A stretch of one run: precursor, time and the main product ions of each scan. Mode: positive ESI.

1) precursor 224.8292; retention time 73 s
155.0389  100
138.9872  67
151.0030  40
206.0291  33
206.9679  19
179.9807  18
205.0417  15
134.9328  14
204.1642  14
198.9183  12
178.0223  12
197.9570  12
135.1165  12
200.9213  11
181.0134  11
208.0773  10
179.0211  10
164.9592  10

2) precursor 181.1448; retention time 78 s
162.9832  100
151.0882  41
135.0423  23
145.0532  20
161.1045  18
111.0218  17
117.0528  11
150.0504  10
124.9596  6
136.8983  6
133.1743  4

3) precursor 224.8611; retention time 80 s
155.0434  100
151.0760  50
206.0475  34
179.0556  30
205.0401  21
139.0026  20
181.2075  19
207.0200  19
153.0660  19
163.1947  18
195.1916  16
164.9966  13
177.0531  12
173.9910  12
179.9277  11
197.8452  11
166.9958  10
137.0116  8

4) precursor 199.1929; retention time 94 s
163.0366  100
181.0649  49
121.0670  7
139.0944  6

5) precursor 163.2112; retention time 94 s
133.0217  100
153.1155  66
116.8631  42
135.0719  40
121.1560  20
145.1059  9

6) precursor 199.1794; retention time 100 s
163.0212  100
181.0226  27
133.0828  12
125.1039  9
121.0751  9
145.0530  8
181.1963  8
151.0844  6

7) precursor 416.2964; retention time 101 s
317.0688  100
199.0815  93
366.1026  51
399.0263  35
318.0507  35
366.3932  26
327.8345  19
181.0748  19
327.3705  18
365.8407  17
328.3728  16
376.6828  16
329.3340  14
330.0422  14
332.0942  13
316.0704  12
355.4216  12
200.0750  11

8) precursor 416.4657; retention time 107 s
319.0951  100
199.0471  74
318.0386  55
317.0839  50
365.9284  28
399.0569  22
366.2023  17
330.2843  13
365.2934  12
316.7057  11
179.1148  10
406.0237  9
327.1531  9
218.9987  9
330.6616  8
309.0727  8
366.4415  8
338.1057  8

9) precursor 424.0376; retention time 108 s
199.0492  100
325.0347  97
319.1172  76
225.0504  58
181.0639  52
324.0721  43
401.0510  30
223.0711  28
125.0825  28
304.0726  26
323.0386  23
399.9228  23
316.1018  20
163.0121  20
200.0265  20
414.9933  19
139.0155  18
375.0096  18

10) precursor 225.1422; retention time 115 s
190.9113  100
205.0189  91
181.0016  87
162.9981  73
205.9984  66
220.0879  57
138.9356  56
206.9107  54
139.1050  49
123.0733  48
180.0532  42
195.0698  36
203.9905  28
154.9727  25
165.1091  25

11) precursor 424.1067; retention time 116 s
225.0594  100
223.0418  31
318.0736  16
405.0149  14
404.0593  10
317.0284  9
304.0728  9
365.1208  8
401.0645  7
406.0932  7
199.0531  6
386.0702  6
388.9620  5
325.0438  5
316.0220  5
406.9406  5
220.9521  5
223.9990  5

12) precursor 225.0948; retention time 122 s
155.0154  100
164.9931  98
205.0305  86
190.9737  81
178.9579  50
152.0085  48
149.0513  47
223.0495  41
192.9458  37
221.1779  30
194.9901  30
201.0843  26
207.0942  25
181.0394  24
139.0214  24
209.0228  23
202.9597  21
137.1463  18

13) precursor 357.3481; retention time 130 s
257.0258  100
339.0119  91
178.0299  83
337.9830  49
177.0152  26
342.8806  26
320.9337  26
340.2995  25
326.0319  24
268.9184  20
179.0117  19
237.0532  18
259.9905  18
307.9939  18
295.9671  17
330.2367  17
321.8599  17
148.0845  15

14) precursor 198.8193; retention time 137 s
179.0655  100
136.9919  27
160.9989  24
162.9667  22
132.9987  20
154.9864  15
197.1094  13
140.9595  12
171.0733  11
121.1125  10
189.0222  10
164.9595  10
179.9860  9
187.8348  9
180.9090  9
164.0217  8
123.0542  8
142.0218  8

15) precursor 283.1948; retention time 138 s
265.0828  100
189.0834  62
237.0607  61
173.0661  59
239.0538  51
255.0582  50
247.1116  38
211.0592  34
121.0811  34
223.0446  28
137.0222  27
149.0713  23
241.0472  22
209.0491  20
227.0493  19
163.0842  18
225.0389  17
151.0442  17

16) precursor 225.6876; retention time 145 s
139.0003  100
141.0515  98
207.0284  80
137.0676  68
174.8666  58
151.0476  54
161.0531  43
155.9664  40
121.0530  36
178.0222  34
173.8940  33
206.0607  30
180.9905  26
166.8969  25
200.9281  24
176.0844  21
208.1169  20
163.9277  18

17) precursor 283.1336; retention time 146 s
265.1472  100
247.1395  95
263.0770  69
203.0429  45
264.0179  26
177.0535  21
149.0463  20
205.0909  20
225.0142  20
191.1082  19
223.0721  18
237.0241  17
249.0071  15
121.0731  14
248.1198  14
245.9997  11
180.0467  11
214.9997  10

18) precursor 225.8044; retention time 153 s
207.0457  100
139.0163  47
141.0559  43
189.1415  42
151.0617  41
194.9906  35
200.8631  31
120.9824  28
161.9281  28
135.1157  21
208.0894  17
119.1133  16
104.8970  15
215.7721  15
208.8969  14
188.9676  13
192.9902  11
164.9443  10

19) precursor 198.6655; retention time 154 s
179.0388  100
123.0328  22
125.0593  21
151.0419  19
113.0530  14
161.0179  13
109.0710  12
181.1224  9
133.1156  9
155.1506  7
139.0108  7
141.0582  6
191.8369  5

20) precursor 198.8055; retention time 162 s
179.0136  100
155.0813  29
151.0911  21
141.0695  14
161.0499  12
107.0968  9
143.1153  8
133.0336  7
169.0844  7
180.0656  5
181.0096  5
164.8984  5
123.0108  4

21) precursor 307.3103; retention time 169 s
289.0227  100
215.0397  36
261.0571  24
243.0571  22
225.0249  20
187.0499  19
158.9952  19
173.1140  19
271.0415  18
201.0186  17
147.0037  16
231.0256  15
185.0365  14
203.0583  14
290.0756  14
188.9985  12
199.0465  12
145.0808  12

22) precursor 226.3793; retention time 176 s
207.1001  100
209.0277  54
165.0614  37
154.9734  30
167.0567  30
141.0696  30
164.0844  26
155.9281  24
178.8659  23
181.1125  19
206.0569  18
137.0024  15
191.9593  14
201.2002  12
125.1464  11
137.9595  11
120.8750  10
210.0214  9

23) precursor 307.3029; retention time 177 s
289.0614  100
215.1017  38
173.0549  38
242.9886  30
290.0714  26
147.0313  23
261.0185  22
187.0501  21
288.0917  21
201.0166  19
229.0463  18
231.0027  16
262.0421  15
159.0659  15
271.0068  15
243.9912  13
224.9804  12
216.0294  12

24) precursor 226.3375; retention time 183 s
207.0940  100
165.0349  90
155.0086  72
141.0101  61
214.0219  59
161.1014  53
205.9634  43
183.0531  41
139.0303  40
222.0844  39
150.9482  28
180.2092  23
208.0055  21
156.1748  21
167.0032  20
168.0805  19
165.9905  17
121.0529  16

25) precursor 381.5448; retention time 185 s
219.0150  100
321.0186  75
363.0143  61
352.9998  50
291.0046  36
268.0166  35
362.0670  30
364.1135  20
220.9593  19
339.0955  15
261.0352  15
322.9540  14
345.0359  13
355.1307  13
333.8865  11
344.1949  10
293.1005  10
135.9796  10

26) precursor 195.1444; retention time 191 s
177.0067  100
149.0179  55
165.0521  9
124.9045  6
135.0775  6
167.0529  5
176.0518  5

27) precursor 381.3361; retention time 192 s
219.0039  100
363.0528  72
321.0432  49
283.9428  48
261.0669  41
353.0680  39
323.9310  38
345.0842  33
347.0555  27
291.0522  27
321.9644  25
362.0121  22
268.0997  18
337.9463  16
324.9677  16
364.1050  14
361.0021  12
348.0554  12

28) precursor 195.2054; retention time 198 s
149.0385  100
177.0152  97
178.0638  19
121.0528  10
165.0535  6
166.8651  6

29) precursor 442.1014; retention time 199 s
423.9671  100
424.9341  20
405.9725  13
407.0052  6

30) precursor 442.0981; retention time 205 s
423.9543  100
425.0089  41
353.0253  26
306.0479  23
423.0577  20
239.0185  20
405.9585  19
221.0358  15
422.0619  14
225.0851  9
425.9982  7
409.1685  7
411.0039  7
227.0694  7
405.1091  6
243.0124  6
353.9959  6
241.0424  6

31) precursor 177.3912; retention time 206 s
158.9145  100
149.0314  64
150.9879  47
167.9278  43
150.1594  26
159.9278  13
174.8967  12

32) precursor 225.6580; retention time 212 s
167.0220  100
155.0571  87
206.0351  86
165.0811  60
109.1105  42
208.0118  39
207.0444  35
215.0531  31
151.0748  27
139.1470  24
121.0921  22
202.9282  18
184.0591  17
213.0848  16
137.0214  15
200.9077  15
168.0774  15
140.9973  14

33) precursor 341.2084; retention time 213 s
323.0486  100
161.0585  56
322.0865  43
163.0718  40
179.0212  37
305.0211  25
321.0721  18
296.0871  12
151.0790  12
307.0491  11
313.2588  11
181.1488  10
197.0908  10
287.0628  10
310.0836  8
307.3413  8
251.0218  8
137.0508  7

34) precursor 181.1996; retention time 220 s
163.0188  100
123.0264  52
139.0987  12
150.9773  12

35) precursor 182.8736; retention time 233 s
163.1015  100
123.0423  43
121.0772  38
135.0419  38
139.0674  14
164.0179  13
145.1332  12
164.9065  11
162.0962  9
138.0827  7
136.9032  6
137.0779  5
165.1698  4
125.0437  4

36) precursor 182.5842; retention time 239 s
162.9838  100
139.0515  41
121.0724  34
123.0223  19
135.0499  17
125.0644  16
111.0845  13
137.0969  11
163.1702  9
117.0601  8
162.1428  7
112.1268  5
106.9146  4
165.0217  4

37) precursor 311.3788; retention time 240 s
275.0464  100
293.0061  54
177.0125  34
145.0187  14
188.0252  12
276.0789  9
166.9881  7
294.0131  4

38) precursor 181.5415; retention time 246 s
137.0228  100
163.0830  57
123.0086  21
151.0737  19
137.9767  17
107.0045  15
148.9430  10
133.0259  9
139.0223  9
153.1721  8
120.9293  7
117.0123  6
105.0781  5
161.1379  4

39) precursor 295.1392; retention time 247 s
277.0777  100
259.0507  74
275.0424  22
167.0165  21
276.0638  7
229.0355  6
257.0326  5
233.0886  4

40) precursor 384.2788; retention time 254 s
338.2750  100
338.7260  48
337.9652  39
339.0417  20
305.7488  15
337.3618  11
305.0843  8
339.2896  8
308.3340  7
312.0280  7
314.9773  7
315.2335  6
307.3226  6
292.0432  6
312.8348  5
307.0020  5
304.0906  4
205.0174  4

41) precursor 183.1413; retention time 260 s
139.0238  100
153.0786  53
123.0249  48
111.0843  35
163.1194  34
165.0767  26
135.0217  26
137.0170  26
109.1460  26
126.9932  24
124.9646  10
151.0363  8
118.9587  4

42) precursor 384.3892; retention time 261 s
338.2445  100
338.9293  23
346.0618  12
339.1692  10
365.0672  10
367.0392  9
347.0789  9
364.0298  8
306.8059  7
308.6666  7
183.0948  7
366.0219  6
304.1212  6
305.7711  6
337.0524  6
316.9603  5
305.1815  4
325.1036  4

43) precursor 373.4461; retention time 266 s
355.0577  100
311.0911  50
337.0803  40
327.0486  36
295.0648  26
356.0792  25
357.0486  25
269.0438  23
309.0095  23
251.0574  22
299.0608  16
283.0853  13
296.9890  12
123.0160  11
312.1147  11
240.9799  11
293.0831  11
291.0286  10

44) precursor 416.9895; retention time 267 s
371.0792  100
373.1346  53
399.0904  50
397.1459  41
400.0784  33
398.2043  29
235.0474  24
379.0781  21
327.0294  18
401.1056  17
357.1143  16
387.0904  16
312.9981  14
372.0150  13
369.0970  12
337.0033  11
370.0982  10
235.9323  10

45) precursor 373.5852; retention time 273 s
355.0825  100
327.0587  42
311.0644  37
295.0233  32
337.0406  28
309.0412  27
356.0688  27
253.0381  26
357.0678  25
215.0785  18
269.0462  16
345.0496  16
296.9906  15
193.0105  15
313.0652  14
299.0822  13
281.0280  12
339.0563  12

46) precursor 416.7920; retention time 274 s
218.9975  100
399.0572  86
397.0745  77
398.0937  57
400.1298  50
371.0974  41
373.0584  37
381.0723  35
369.0825  20
235.0291  20
385.1138  17
383.0080  17
353.0582  16
379.0557  15
237.0611  15
355.0327  14
372.0987  12
220.0459  12

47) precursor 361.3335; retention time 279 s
267.0370  100
257.0103  100
239.0709  76
279.0829  64
285.0783  58
211.0846  55
259.0958  52
307.0659  44
325.0532  42
227.0591  40
237.0236  37
281.0734  37
343.0616  36
225.0542  36
241.0121  33
297.0807  33
265.1011  30
249.0160  29

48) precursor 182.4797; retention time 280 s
163.1043  100
123.0614  25
111.0855  22
162.0600  15
151.0132  10
139.0341  10
164.1239  8
164.9587  8
146.0218  8
133.0230  8
116.9593  5
135.1468  5

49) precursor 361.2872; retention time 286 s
343.1039  100
325.0946  62
191.0711  34
307.0748  31
240.9911  28
341.0763  25
297.0636  23
299.0683  21
265.0035  18
229.0521  18
279.0849  16
267.0263  16
301.0443  14
342.1216  14
235.0435  14
225.0335  13
283.0930  13
295.0717  13

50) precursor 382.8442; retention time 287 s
345.0889  100
363.0508  33
346.0869  22
327.0626  16
287.0431  10
364.0374  8
364.9911  7
303.0785  6
334.9894  5
306.9835  5
328.0566  5
317.0390  4
159.0102  4

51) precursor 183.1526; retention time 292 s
163.0465  100
165.0510  79
147.1158  11
123.0534  10
108.9788  6
121.0838  5
111.1109  5

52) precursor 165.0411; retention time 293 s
123.1011  100
145.0530  24
135.1175  15
136.1471  13

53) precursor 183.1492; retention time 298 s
163.0254  100
165.1069  60
122.9973  11
111.0755  10
121.1634  9
109.0842  5
119.1154  5

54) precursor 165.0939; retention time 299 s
145.0241  100
117.0203  35
146.8364  35
137.0537  12
123.0800  8

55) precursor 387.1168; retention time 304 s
351.0309  100
311.0062  88
369.0259  64
309.9986  32
308.9874  29
352.0333  23
369.9887  18
312.0146  18
323.0187  16
257.0622  12
307.0946  11
341.0756  11
313.0182  9
205.0363  9
163.0271  8
294.9822  8
283.0355  5
305.0331  5

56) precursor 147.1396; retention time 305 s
101.1361  100
106.9898  58

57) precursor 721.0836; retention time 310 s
343.1094  100
361.1090  55
325.1036  43
283.0857  18
297.1589  17
540.1161  16
301.0703  16
284.9937  14
361.9960  11
344.1895  10
361.6624  10
307.0007  10
326.0283  9
362.1406  7
540.5580  5
236.9665  5
541.4479  4
307.1663  4

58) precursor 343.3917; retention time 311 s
325.0741  100
257.0458  53
326.1169  40
307.0295  40
269.0309  37
215.0000  35
163.0113  32
297.1109  32
239.0849  31
283.0160  28
264.9977  26
279.1492  24
223.0263  21
285.0518  21
281.1886  16
266.9921  15
280.0629  13
241.0169  13

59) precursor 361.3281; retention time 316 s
285.0577  100
343.0808  41
267.0715  29
325.0656  24
286.0247  14
249.0654  13
301.0661  13
239.1308  13
211.1039  11
344.1031  10
251.0740  10
303.0790  10
225.0513  9
257.0823  9
307.0494  8
283.0953  8
341.1107  8
207.0412  8

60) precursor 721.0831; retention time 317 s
401.0815  100
361.1294  75
399.1082  51
343.0916  47
359.0425  22
402.0832  14
383.1461  11
362.1039  11
400.0886  11
539.1261  10
325.0888  9
285.0767  9
702.1904  7
703.2427  6
704.3518  6
539.5563  6
343.9998  5
359.9714  5

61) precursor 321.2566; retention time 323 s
288.9920  100
271.0043  91
303.0721  38
275.0200  22
151.0113  17
207.0037  17
272.0005  12
290.0237  12
301.0951  11
243.0092  10
167.0383  10
304.0136  9
256.9772  6
113.0402  5
234.9518  5
227.0620  5
243.9908  4

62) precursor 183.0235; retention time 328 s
163.0655  100
165.1146  36
123.0247  19
135.0807  10
120.9892  8
164.8047  7
164.1287  6
116.9606  5
123.9908  4

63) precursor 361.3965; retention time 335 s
343.1012  100
301.1096  63
344.0360  27
325.0836  26
285.0757  18
302.1090  13
283.1284  12
307.1252  8
269.1035  6
297.1094  6
326.0655  5
344.8207  5
345.0546  4

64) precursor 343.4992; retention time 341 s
325.0866  100
257.0161  49
297.0844  40
279.1207  30
307.0589  21
326.0882  20
281.1195  19
210.9887  18
242.0616  17
239.1404  16
327.0521  16
283.1097  15
225.0582  15
314.0555  14
257.9594  14
265.1037  13
177.1049  11
241.0306  11

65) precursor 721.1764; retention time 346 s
343.1096  100
361.1174  71
359.1222  46
702.0353  44
703.0793  26
701.0812  23
399.0792  21
341.0994  20
415.1089  19
239.1187  16
325.1519  15
301.1334  15
414.3144  15
383.1631  14
256.9804  14
577.2635  13
343.9951  13
345.1888  12

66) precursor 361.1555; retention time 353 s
277.0978  100
343.1084  66
239.0868  49
211.0801  44
341.0477  39
243.0502  35
265.1012  30
225.0436  27
255.0658  26
197.0535  25
195.0971  22
273.0963  21
285.0549  21
217.0620  21
237.1175  20
301.0724  20
297.0706  20
257.0654  19

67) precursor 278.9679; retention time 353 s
261.0655  100
151.0107  19
243.0614  11
259.0194  8
169.0630  6
261.9904  5
215.1067  4

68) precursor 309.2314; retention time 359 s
291.0712  100
292.0714  20
273.0780  14
167.0211  13

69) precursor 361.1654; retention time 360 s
341.0918  100
343.1071  74
325.0795  55
257.0735  38
275.0873  25
301.0620  24
342.0901  24
273.1143  23
187.0753  19
163.0472  18
344.1552  17
279.0952  16
213.0553  15
259.0602  14
258.1350  14
211.0613  14
297.0663  13
283.0757  13

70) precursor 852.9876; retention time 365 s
706.4310  100
707.4083  53
398.2943  28
708.4506  13
399.3100  9

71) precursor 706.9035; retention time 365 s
560.3408  100
398.3038  71
561.3739  31
399.3175  17
562.2849  8

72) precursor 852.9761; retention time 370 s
706.4128  100
707.3859  56
398.3216  25
708.4220  15
399.3431  8

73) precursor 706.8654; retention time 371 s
560.3735  100
398.3154  49
561.2746  30
399.3350  15
380.3452  8
562.3230  8

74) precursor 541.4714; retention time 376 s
523.1235  100
505.1382  49
524.0912  26
522.1641  25
525.1249  20
506.1081  20
487.1141  13
507.0486  9
336.9421  8
477.1682  8
509.0105  8
465.0721  7
488.1552  7
497.0783  7
496.0978  6
325.1137  6
508.0126  6
504.0419  6

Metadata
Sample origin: Fungi
MS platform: amaZon X
Preparation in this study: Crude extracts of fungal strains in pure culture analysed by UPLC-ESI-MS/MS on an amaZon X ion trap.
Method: UPLC-ESI-MS/MS, amaZon X
Setting: root endosphere isolate
Material: crude extract of pure fungal culture
Project: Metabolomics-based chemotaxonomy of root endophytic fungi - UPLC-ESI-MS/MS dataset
